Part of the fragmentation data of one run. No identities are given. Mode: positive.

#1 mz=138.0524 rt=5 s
 ProductMz     height
   51.0224       17.6
   52.0309       17.2
   55.9349      100.0
   65.0375       34.0
   66.0336       29.7
   67.0438       21.4
   78.0329       23.8
   79.0428       25.3
   92.0484       34.5
   93.0562       27.1

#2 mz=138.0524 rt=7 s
 ProductMz     height
   51.0228       36.9
   53.0374       36.7
   55.9338      100.0
   65.0378       70.2
   66.0441       33.3
   67.0520       31.6
   78.0346       45.9
   80.0488       42.8
   92.0487       50.7
   93.0571       41.9

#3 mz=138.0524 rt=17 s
 ProductMz     height
   52.9479        3.3
   72.9379        4.8
   80.9918        3.7
   81.9369       34.5
   82.9335        3.9
   92.0502        7.0
   94.0642        9.4
   96.0789       41.3
  109.9419        3.0
  138.0546      100.0

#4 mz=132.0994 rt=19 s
 ProductMz     height
   58.0628        3.7
   73.0296        2.0
  103.9570        2.6
  106.0721        4.6
  107.0513        7.2
  132.1014      100.0

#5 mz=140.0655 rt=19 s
 ProductMz     height
   54.0049        5.3
   67.0552        6.0
   74.0923        7.3
   96.0792       17.9
  140.0688      100.0

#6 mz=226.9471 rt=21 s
 ProductMz     height
   90.9757      100.0
   97.0695       12.3
  158.9633       32.5
  165.8726       65.5
  180.9835       42.7
  199.9740       52.5
  202.1202        3.7

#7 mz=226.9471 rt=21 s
 ProductMz     height
   58.0649      100.0
  128.8984       52.5
  139.0761       47.4
  153.9674       47.6

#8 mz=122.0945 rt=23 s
 ProductMz     height
   52.9160        9.5
   53.0087       18.3
   65.0051       11.6
   67.0231       11.0
   77.0035       22.2
   79.0205      100.0
   80.0232        7.5
   81.0352       27.6
  106.0281       47.6
  107.0349       65.6

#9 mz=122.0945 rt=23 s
 ProductMz     height
   50.9933       15.9
   53.0085       33.0
   65.0058       32.5
   68.0166       33.6
   77.0058       89.6
   79.0206       85.9
   80.0145       12.6
  106.0282      100.0
  107.0389       17.9
  120.0436       33.6

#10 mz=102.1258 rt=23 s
 ProductMz     height
   57.0019       23.0
   57.0394       11.0
   58.0332       19.0
   59.0376       13.4
   60.0488       35.4
   60.9578       14.8
   61.0516       12.0
   73.9186       10.2
   74.0632       43.8
   77.0040      100.0

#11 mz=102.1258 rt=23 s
 ProductMz     height
   50.9925       29.9
   54.0032        5.0
   55.9256       10.1
   57.0381        4.4
   58.0357       22.0
   59.0415       19.0
   61.0461       11.1
   72.0480        7.0
   74.0633       14.8
   77.0061      100.0

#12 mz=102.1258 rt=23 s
 ProductMz     height
   49.9841       31.8
   50.9943      100.0
   55.9029       19.8
   57.9028        6.4
   62.9529       13.9
   65.0031       24.7
   67.0113       29.1
   74.8883       12.8
   79.0123        7.9
   89.0033       14.8

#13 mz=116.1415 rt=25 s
 ProductMz     height
   58.0347       83.9
   59.0422      100.0
   74.0624       43.7
   74.8998        6.2
   88.9300       10.9
   89.0051        6.4
   91.0192       18.0
   92.0136        6.2
  101.9338       24.3
  104.0116        6.7

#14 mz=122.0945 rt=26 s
 ProductMz     height
   55.9335       38.1
   65.9243       23.2
   68.0446       30.4
   77.0403      100.0
   78.0419       24.0
   79.0558       36.5
   80.0610       25.1
   92.0479       27.9
  106.0637       95.5
  122.0953       34.3

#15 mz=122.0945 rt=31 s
 ProductMz     height
   50.9929       22.3
   53.0082       60.3
   55.0236       25.0
   77.0059       90.0
   79.0212      100.0
   81.0262       29.2
   81.0353       20.6
  106.0275       67.5
  107.0328       30.3
  120.0410       21.5

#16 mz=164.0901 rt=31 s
 ProductMz     height
   71.0320       29.8
   94.0046       30.8
  118.9994       33.5
  119.0110       44.9
  120.0029       34.0
  120.9286       30.3
  121.0127      100.0
  123.0284       59.4
  123.0563       30.1
  162.0384       66.6

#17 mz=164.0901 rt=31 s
 ProductMz     height
   54.9999       31.9
   67.0001       27.4
   71.0285       24.2
   81.0079       19.2
   92.9997       65.4
   94.0026       22.4
   95.0113       26.5
   95.0245       20.9
  120.0063      100.0
  122.0209       43.3

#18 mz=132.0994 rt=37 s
 ProductMz     height
   58.0656        3.6
   59.0750        3.7
   60.0807        1.5
   70.9410        0.8
   91.9772        0.9
   92.8970        0.9
  106.0689        1.9
  107.0510        6.7
  113.8638        1.0
  132.1020      100.0

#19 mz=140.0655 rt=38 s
 ProductMz     height
   58.9619        9.0
   80.9951        6.7
   82.9395        7.6
   83.9339        5.1
   84.9600        4.9
   85.0802        5.8
   96.0798       74.2
   97.9678        5.0
  113.9731        7.4
  140.0687      100.0

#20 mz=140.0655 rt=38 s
 ProductMz     height
   55.9363       17.8
   56.9417       17.3
   60.9865        9.9
   81.0537       11.2
   96.0779      100.0
  100.0348       11.9
  102.0130       12.0
  113.0311       12.5
  116.0508        9.2
  140.0672       18.5

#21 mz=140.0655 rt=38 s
 ProductMz     height
   53.9388       27.8
   55.9338      100.0
   56.0520       20.1
   56.9428        6.1
   59.9299        1.8
   60.9865       13.4
   65.0372       19.6
   83.9306        7.7

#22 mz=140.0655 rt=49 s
 ProductMz     height
   53.0002       66.7
   56.9405       13.6
   68.9793       12.2
   81.0542       27.5
   96.0774      100.0
  111.8948       26.2
  115.0506       18.2
  124.0716       25.9
  124.1166       40.6
  140.0694       11.5

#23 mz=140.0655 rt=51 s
 ProductMz     height
   52.9981       13.0
   59.0174       12.8
   82.0559       12.7
   84.9277       13.3
   96.0771      100.0
  112.9199       12.0
  114.0443       12.6
  115.0400        6.9
  117.0553       15.3
  128.0529        8.6

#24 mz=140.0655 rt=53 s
 ProductMz     height
   52.9978       28.6
   57.0660        4.9
   70.9607        9.9
   72.9358       18.7
   81.0518       15.1
   82.0649       23.7
   96.0772      100.0
   96.9262        9.6
  115.0564        5.5
  140.0673       19.0

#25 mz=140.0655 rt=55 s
 ProductMz     height
   69.9219        1.5
   74.0965        2.0
   80.9945        1.4
   83.9396        4.8
   96.0785       37.8
   97.0840        2.5
  112.0854        3.8
  122.1012        1.2
  140.0685      100.0

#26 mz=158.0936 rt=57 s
 ProductMz     height
  114.9134        0.8
  115.0881       11.3
  116.0465       17.0
  158.0953      100.0

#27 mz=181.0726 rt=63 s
 ProductMz     height
   99.0451        2.0
  101.0347        2.6
  114.9853        2.4
  126.8917        1.7
  136.8914        3.3
  137.0661        3.3
  139.0228        1.7
  154.0662       13.1
  155.0680        3.1
  181.0750      100.0

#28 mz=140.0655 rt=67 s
 ProductMz     height
   52.9985       45.0
   65.0418       29.8
   70.9554       24.5
   81.0541       29.4
   96.0777      100.0
  104.0481       16.6
  115.0518       96.9
  122.9501       14.1
  125.0214       29.0
  129.0679       19.3

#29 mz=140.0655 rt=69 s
 ProductMz     height
   55.9335        3.7
   80.9932        4.8
   81.0525        4.1
   96.0757       71.2
   96.9262        6.8
   98.9985        5.5
   99.9446        5.5
  101.0126        4.7
  115.0495        6.5
  140.0652      100.0

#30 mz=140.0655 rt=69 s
 ProductMz     height
   58.0621       52.2
   59.0720       36.4
   63.0183       27.0
   65.0360       32.1
   74.0142       35.5
   77.0364       64.5
   78.0418       48.0
   89.0352       71.8
  114.0448       41.7
  115.0501      100.0

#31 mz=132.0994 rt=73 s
 ProductMz     height
   51.0218       10.1
   55.0152       12.2
   58.0645      100.0
   59.0701       12.1
   62.9818        6.0
   65.0401       15.9
   73.0248        8.9
   78.0430       10.4
   91.0559       13.6
  104.0483        9.4

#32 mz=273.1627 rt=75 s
 ProductMz     height
   81.0289       38.5
   81.0668       23.1
  112.0781       31.7
  113.0412      100.0
  116.0431       87.9
  156.0942       56.5
  215.0496       39.6
  227.1134       30.9
  230.1558       19.0
  246.0607       61.2

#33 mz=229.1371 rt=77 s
 ProductMz     height
   55.0222       15.4
   99.0070      100.0
  119.9251       34.4
  121.0491       78.1
  141.0313       55.4
  157.0341       23.5
  172.9945       30.6
  189.0230       41.5
  194.9411       49.8
  198.0345       40.7

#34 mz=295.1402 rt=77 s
 ProductMz     height
   62.9483       37.4
   81.0361       25.3
  159.0789       58.7
  169.0325      100.0
  187.0511       19.5
  224.8104       32.8
  237.0574       26.8
  279.0819       38.0
  281.0027       32.2
  281.0844       30.9

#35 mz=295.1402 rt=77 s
 ProductMz     height
  169.0327      100.0
  170.0344       21.4
  170.8495        8.6
  191.0606       10.1
  195.0474       19.4
  210.0645        7.9
  279.8799        9.6
  281.0098        7.0
  281.0789       10.0
  283.0420        6.9

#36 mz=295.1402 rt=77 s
 ProductMz     height
   59.0166      100.0
   73.0128       28.1
   79.0193       37.2
   82.0359       31.6
   84.9204       20.1
  166.9460       24.8
  169.0317       94.2
  170.0289       29.9
  195.0441       25.7
  204.0299       19.1

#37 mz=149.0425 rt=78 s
 ProductMz     height
   73.0478        2.4
   75.0280        3.7
   75.0434        2.4
   76.0232        4.1
  115.0018        7.3
  133.0137      100.0
  134.0180       12.1
  134.0593        1.4
  135.0117        9.6
  149.0443       79.2

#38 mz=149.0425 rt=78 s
 ProductMz     height
   73.0460       33.2
   74.0483        4.9
   75.0262       26.2
   76.0233        4.2
  115.0029       24.2
  116.0016        2.6
  117.0006        3.3
  133.0135      100.0
  134.0109       12.4
  135.0120        7.4

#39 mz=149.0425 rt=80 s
 ProductMz     height
   69.0738       15.6
   73.0511       29.9
   75.0253       36.5
   81.0324       15.5
  103.0021       15.6
  115.0051       23.6
  121.0684       33.8
  133.0126      100.0
  134.0142       19.0
  136.0113       23.7

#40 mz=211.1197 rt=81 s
 ProductMz     height
   81.0704       10.1
   91.0519        6.4
  154.0650       24.2
  155.0695       13.5
  167.0578        6.9
  181.0731       30.1
  182.0842      100.0
  182.1468        7.6
  183.0872       23.4
  195.0951        6.4

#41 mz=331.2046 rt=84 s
 ProductMz     height
  147.0915        4.9
  176.0720        2.7
  181.0414        4.1
  231.0938        5.7
  273.1080        3.2
  277.1460        2.8
  284.1904        2.2
  287.0590        2.7
  315.1491        6.0
  331.2081      100.0

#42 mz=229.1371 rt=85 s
 ProductMz     height
  105.0691        5.2
  119.0823        4.4
  132.0509       16.9
  135.1195        6.1
  143.0669       10.9
  170.0919        4.7
  173.0997        7.3
  174.9489        6.8
  193.1086        5.8
  229.1389      100.0

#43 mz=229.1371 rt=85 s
 ProductMz     height
   55.0513       20.6
   67.0501       36.3
   71.0474       30.8
   95.0658       40.3
  108.0533       35.1
  110.9759       26.4
  144.9600      100.0
  146.9589       24.5
  148.1134       20.9
  172.9591       47.9

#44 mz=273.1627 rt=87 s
 ProductMz     height
   57.0336       14.9
   73.0255       19.7
   84.9600       11.5
  140.0356       12.7
  165.8728        6.5
  176.0543       10.0
  248.1133        6.0
  256.1432        7.7
  260.0682        5.6
  273.1652      100.0

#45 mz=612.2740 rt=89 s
 ProductMz     height
  124.0325       24.7
  334.1721       66.9
  339.1380       37.1
  475.0631       10.7
  548.2893      100.0
  549.2167       39.7
  549.2941       72.4
  553.3036       20.2
  568.2627       35.7
  609.6271        8.4

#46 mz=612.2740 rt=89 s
 ProductMz     height
  133.0823       31.1
  140.0638       40.1
  259.1005       26.2
  360.0876       24.1
  368.2235       16.8
  394.2178       20.7
  548.2828      100.0
  549.2822       69.0
  550.2797       24.0
  598.2687       42.4

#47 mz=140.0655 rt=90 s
 ProductMz     height
   52.9996       21.0
   57.0676       25.3
   58.0632       68.1
   81.0551       50.7
   96.0776      100.0
   97.0620       29.0
   97.0789       29.2
   98.0033       23.7
   99.0784       22.8
  115.0511       24.7

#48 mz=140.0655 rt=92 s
 ProductMz     height
   52.9978       41.5
   55.0155       30.5
   67.0514       59.2
   69.0675       28.2
   72.9398       36.9
   81.0563       49.8
   83.0161       29.4
   96.0787      100.0
  115.0527       34.4
  140.0621       42.3

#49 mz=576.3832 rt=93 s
 ProductMz     height
   69.0710        0.7
   95.0831        0.5
  150.1260        2.0
  164.1377        0.6
  177.1455        0.5
  529.2818        0.9
  544.3657        0.5
  576.3903      100.0

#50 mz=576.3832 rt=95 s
 ProductMz     height
  105.9961      100.0
  109.0983       44.1
  140.0679       57.0
  178.1648       66.5
  223.1039       59.4
  293.1679       61.7
  491.2978       54.0
  508.0241       64.9
  510.9240       40.8
  521.1547       67.6

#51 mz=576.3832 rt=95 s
 ProductMz     height
   95.0079       17.8
  120.0809       14.0
  150.1256       38.4
  189.0937        9.7
  232.1725       14.9
  293.1130       12.6
  431.9973       15.0
  518.1900       14.8
  545.3801       24.2
  576.3911      100.0

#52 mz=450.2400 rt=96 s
 ProductMz     height
   90.9766        3.0
  135.0451        3.0
  181.0183        3.4
  316.1333        3.2
  365.1720        3.7
  385.0404        2.5
  391.9637        2.4
  393.1703        2.5
  394.1817       16.3
  450.2440      100.0

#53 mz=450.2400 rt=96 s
 ProductMz     height
  140.0643       14.2
  157.0466       16.1
  174.0855       24.1
  183.0616      100.0
  184.0640       10.5
  365.1729       22.7
  393.1711        9.8
  394.1831       50.3
  395.1819       22.6
  433.3359        7.9

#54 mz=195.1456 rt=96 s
 ProductMz     height
   68.0516       19.8
   89.0818       15.7
   99.0446       19.0
  110.0958      100.0
  112.0802       19.9
  124.0376       15.4
  152.0130       17.2
  152.1025       15.1
  168.0607       16.6
  195.1425       24.6

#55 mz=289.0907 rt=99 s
 ProductMz     height
   90.9784       55.5
  107.0454      100.0
  147.0822       47.3
  163.1089       54.0
  187.1105       46.5
  191.0401       76.9
  227.1356       52.0
  273.1454       50.9
  273.1814       75.5
  274.1555       54.6

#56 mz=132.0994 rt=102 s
 ProductMz     height
   51.0219       38.4
   58.0642      100.0
   62.9263        6.5
   65.0381       17.5
   67.0519        9.4
   77.0375       26.7
   78.0453       16.1
   79.0497        7.6
   91.0533       12.9
  103.0578       13.7

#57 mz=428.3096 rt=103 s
 ProductMz     height
   57.0275       78.4
  101.0104       57.0
  114.0458      100.0
  204.1271       44.8
  211.0477       65.6
  265.1271       88.7
  299.9878       53.9
  324.9353       51.1
  399.0944       63.3
  412.1819       49.5

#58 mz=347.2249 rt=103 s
 ProductMz     height
   59.0108       47.2
  101.0126       92.7
  153.9887       88.8
  199.0667       31.0
  205.0264       55.8
  210.0551       26.8
  217.0653       68.4
  251.0542       59.9
  273.1240      100.0
  289.0993       58.3

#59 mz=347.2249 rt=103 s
 ProductMz     height
   85.0158       60.7
  163.0572       50.5
  227.1219       54.2
  235.0675       50.2
  286.0870       77.2
  291.1015      100.0
  329.0735       50.2
  329.1675       48.1
  332.1350       60.3
  332.1635       85.5

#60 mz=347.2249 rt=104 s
 ProductMz     height
   81.9830      100.0
   83.0062       93.8
  102.9341       54.2
  104.0147       45.5
  123.0446       54.1
  132.0311       44.8
  158.9356       46.2
  169.0180       97.4
  219.0788       46.7
  267.1187       33.3

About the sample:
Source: Antarctic bacteria
Acquired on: Agilent QTOF
Medium: SCA
Treatment: sodium nitroprusside (SNP)
Project: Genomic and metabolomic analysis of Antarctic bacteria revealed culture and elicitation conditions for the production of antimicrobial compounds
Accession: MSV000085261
